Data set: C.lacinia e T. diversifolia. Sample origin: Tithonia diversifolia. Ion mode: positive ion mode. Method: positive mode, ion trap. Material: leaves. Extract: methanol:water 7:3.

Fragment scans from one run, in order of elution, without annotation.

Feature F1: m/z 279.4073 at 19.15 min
149.1467 72
173.1602 4
199.0856 1
201.1533 16
202.1793 1
205.1604 25
219.1400 100
220.1207 3
223.2727 2
233.1801 4
242.9919 1
251.1168 3
260.3039 1
261.2693 4
276.8994 5

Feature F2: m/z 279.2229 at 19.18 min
149.1354 35
167.1167 1
199.9609 3
201.1518 15
201.2566 2
205.0416 19
205.2519 12
215.0852 2
219.1315 100
223.1139 3
237.2419 1
243.1788 3
261.1481 5

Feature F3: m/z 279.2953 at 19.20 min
147.1169 2
149.1297 40
167.1480 1
173.1483 3
191.1170 2
201.1544 21
205.1588 19
219.1262 100
228.9294 1
243.0556 2
261.1482 3

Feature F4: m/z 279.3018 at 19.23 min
149.0856 47
161.1480 3
173.1171 2
185.0857 2
191.0239 2
196.2104 2
201.1466 29
205.1218 27
219.1320 100
220.0846 1
223.0545 3
261.0542 5

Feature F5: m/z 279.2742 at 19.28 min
149.1291 53
173.1482 1
197.0857 2
201.0982 30
205.0995 13
205.2599 1
215.1793 2
219.1137 100
223.1678 1
233.2732 1
260.2107 1
261.3116 8

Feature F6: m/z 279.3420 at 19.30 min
149.1348 39
179.1485 1
201.1289 18
205.1277 23
219.1294 100

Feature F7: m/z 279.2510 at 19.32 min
149.1127 44
196.2430 3
197.1171 3
201.0711 18
205.1205 12
215.1481 3
219.1206 100
243.1796 1
261.2330 5

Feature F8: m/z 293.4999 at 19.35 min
121.1306 1
147.1586 1
149.1235 6
173.2130 2
187.1792 1
199.1792 1
218.7533 1
239.2287 6
247.2420 1
261.1721 2
275.2662 100

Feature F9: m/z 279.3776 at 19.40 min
149.1676 55
155.0542 3
167.0324 3
197.2420 4
201.0774 24
205.1265 29
219.1107 100
220.0548 2
223.2525 5
233.2731 4
240.1795 2
243.1597 6
256.9608 1
261.1259 10

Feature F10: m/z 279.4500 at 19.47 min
131.1167 2
149.1631 62
167.0527 1
171.1548 5
191.1167 1
199.1794 4
201.0692 28
205.1259 28
217.1790 5
219.1160 100
219.2750 8
220.0949 5
223.2414 2
243.2057 7
261.2469 7

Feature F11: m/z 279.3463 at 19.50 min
147.1484 1
149.1248 58
167.1479 4
170.8981 2
191.0691 4
201.1403 17
205.1238 10
219.1160 100
261.1485 1

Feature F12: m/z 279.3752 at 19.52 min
149.1547 24
177.1479 2
201.1044 13
205.1567 15
219.1395 100

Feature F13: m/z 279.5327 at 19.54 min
133.0858 1
149.1423 46
186.9622 4
201.1270 15
205.1234 18
219.1346 100
220.1485 1
223.2106 3
234.2733 3
243.3043 3
251.1796 3
261.1538 5

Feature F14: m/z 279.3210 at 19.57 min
149.1369 42
181.1478 2
197.0853 1
201.1311 16
205.1257 10
215.2038 5
219.1510 100
243.2736 3
253.9920 1
261.0540 2

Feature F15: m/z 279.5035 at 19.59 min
149.1166 39
183.0853 1
191.1165 1
197.0857 1
201.1602 11
205.0913 22
219.1303 100
243.1296 3
261.1744 8

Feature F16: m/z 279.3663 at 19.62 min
133.0542 3
149.0756 58
167.0538 1
191.1167 2
201.1269 11
205.0789 27
219.1175 100
234.2416 3
241.9923 4
243.2088 2
260.2422 3
261.2109 2

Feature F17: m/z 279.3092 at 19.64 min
149.1323 29
168.1795 3
201.1341 23
205.1181 19
216.9607 1
219.1338 100
223.0601 2
223.2565 1
243.1645 2

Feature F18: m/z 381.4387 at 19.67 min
123.1480 3
129.1552 8
139.1795 4
145.1373 4
153.1540 5
155.1263 4
156.0858 3
157.1335 9
159.2088 4
163.1784 12
165.1185 9
169.1819 22
171.2107 5
173.1205 3
179.1801 14
181.1237 25
187.2271 18
197.1784 35
199.1361 17
201.1519 12
203.1219 3
205.1822 12
207.1438 4
215.1540 73
217.1915 4
225.1629 47
229.2109 11
233.1543 6
243.1726 100
247.1390 5
261.1998 48
275.2333 25
279.1628 11
293.2514 16
360.2730 2
363.3067 9

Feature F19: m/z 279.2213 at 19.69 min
149.1320 57
167.0544 2
201.1522 19
205.1391 30
218.1789 2
219.1776 100
261.1706 10

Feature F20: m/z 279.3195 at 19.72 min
149.1479 53
173.1688 3
201.0737 20
204.9303 2
205.2233 7
219.1259 100
220.0850 2
229.1798 5
261.2107 4

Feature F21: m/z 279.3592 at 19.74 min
149.1566 23
201.1499 21
204.7742 11
205.1750 33
219.1228 100
220.1287 6
223.1796 9
240.2099 1
243.0854 4
261.2867 5

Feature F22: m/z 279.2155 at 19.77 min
149.1113 31
164.1471 1
198.0541 2
204.7771 2
205.1257 25
208.0540 3
215.2416 7
219.1031 100
221.0815 4
243.2108 2
261.0541 3

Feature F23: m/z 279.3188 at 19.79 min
133.0543 3
149.1184 56
173.0536 1
201.1165 24
205.1522 22
219.1315 100
222.9604 2
233.1482 5
237.9920 3
240.0231 1
243.2568 1

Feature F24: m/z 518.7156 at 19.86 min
184.1511 24
500.4163 100
501.4245 16

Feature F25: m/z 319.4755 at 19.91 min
121.1257 4
127.0962 3
135.0579 2
141.1483 7
161.1556 21
163.2066 16
165.1479 4
171.1935 31
177.1523 11
185.2005 5
189.1984 24
193.2238 8
207.2410 1
213.2332 37
217.2084 15
219.1973 5
221.2725 42
227.2555 9
231.2546 19
235.2419 3
241.2728 7
245.2921 18
255.2735 5
259.2207 3
271.2733 2
273.1531 2
283.3342 74
289.0889 5
291.2733 3
301.3360 100
302.3042 2

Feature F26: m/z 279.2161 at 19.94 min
141.0858 2
149.1336 61
181.2102 1
201.1231 27
205.1743 50
218.2108 5
219.1584 100
243.2132 3
260.0856 2
261.2820 9

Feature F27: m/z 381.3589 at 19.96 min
133.1544 4
135.1670 5
137.1167 6
149.1830 5
161.0736 16
163.1311 14
165.1095 9
169.2075 12
179.1866 14
181.2101 8
182.1166 5
187.2165 13
191.2426 8
193.0300 4
196.1490 6
197.1261 32
199.2558 17
200.1481 5
201.1616 20
205.1887 15
215.1725 100
217.1942 9
225.1688 18
229.1828 5
243.1999 80
245.1267 4
261.2308 86
263.1894 7
275.2133 55
279.3090 5
293.1731 10
328.8674 14
331.3046 11
344.2420 8
362.3765 7
363.1793 5

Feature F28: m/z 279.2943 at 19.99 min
139.1789 3
149.1133 58
167.0725 7
201.1274 19
205.1423 30
219.1577 100
243.3050 4
261.2289 11

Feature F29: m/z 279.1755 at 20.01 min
137.1795 7
149.0871 67
191.1169 7
201.1762 14
202.1790 6
205.1658 18
215.1172 6
219.0599 100
219.1564 15
249.1588 3

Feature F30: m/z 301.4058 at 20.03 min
143.0537 1
144.1790 3
145.1821 10
147.1738 11
151.1926 5
161.1975 18
174.1478 2
187.0544 6
189.1172 6
191.2415 1
199.2021 6
203.2110 4
215.2699 7
217.2177 2
219.1542 3
227.2819 18
229.2422 5
241.1968 7
243.1796 3
245.1342 3
255.2616 7
259.2107 7
283.3225 100

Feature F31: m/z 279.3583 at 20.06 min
149.1047 34
173.1488 2
201.1072 22
205.1276 12
219.1719 100
223.2072 2
243.3038 2
261.1884 4

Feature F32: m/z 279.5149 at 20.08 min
149.1187 18
166.9916 2
191.2105 3
201.1177 15
205.1002 33
219.1437 100
233.1163 1
238.1478 2
251.3044 4
261.1795 2

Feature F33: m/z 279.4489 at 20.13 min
149.1081 49
150.0226 1
175.1481 2
183.1484 1
191.1795 2
201.1618 20
205.1543 23
219.1376 100
220.1162 2
223.1165 3
243.2733 4

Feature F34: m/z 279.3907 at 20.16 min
149.1320 27
175.1480 2
191.1589 2
201.0891 7
204.9261 3
205.1843 16
215.1708 5
217.1168 2
219.1329 100
223.1090 1
242.2104 4
261.0547 4

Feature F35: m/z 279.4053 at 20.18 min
149.1455 33
167.0890 3
191.2107 4
197.1480 2
201.0715 17
205.0827 25
219.1035 100
221.1167 3
243.3041 1

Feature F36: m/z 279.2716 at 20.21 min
149.1922 33
191.2082 3
201.1010 19
204.8363 3
205.2087 12
215.2732 4
219.1125 100
223.2111 4
242.2102 1
243.2727 2
261.1132 9

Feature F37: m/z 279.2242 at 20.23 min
149.1170 36
168.2107 3
173.1319 4
177.1170 3
190.2419 2
201.1315 7
205.1528 13
219.1247 100
223.1481 3
233.1346 3
243.0545 3
251.1796 2
261.1784 6

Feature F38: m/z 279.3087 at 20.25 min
145.1790 2
149.1422 29
167.1389 5
173.2105 3
191.1804 1
194.1167 3
201.0946 28
205.1347 38
217.0862 2
219.1293 100
240.2421 2
260.1166 1

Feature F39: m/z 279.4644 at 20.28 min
149.1179 48
197.2231 5
201.1150 26
204.7795 2
205.1902 27
215.1682 3
219.1448 100
223.2030 2
225.0855 3
243.2109 2
261.1796 1

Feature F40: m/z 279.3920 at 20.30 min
149.0729 17
177.1480 2
201.0797 11
204.0542 1
205.1974 18
219.1071 100
220.1969 7
261.2908 5
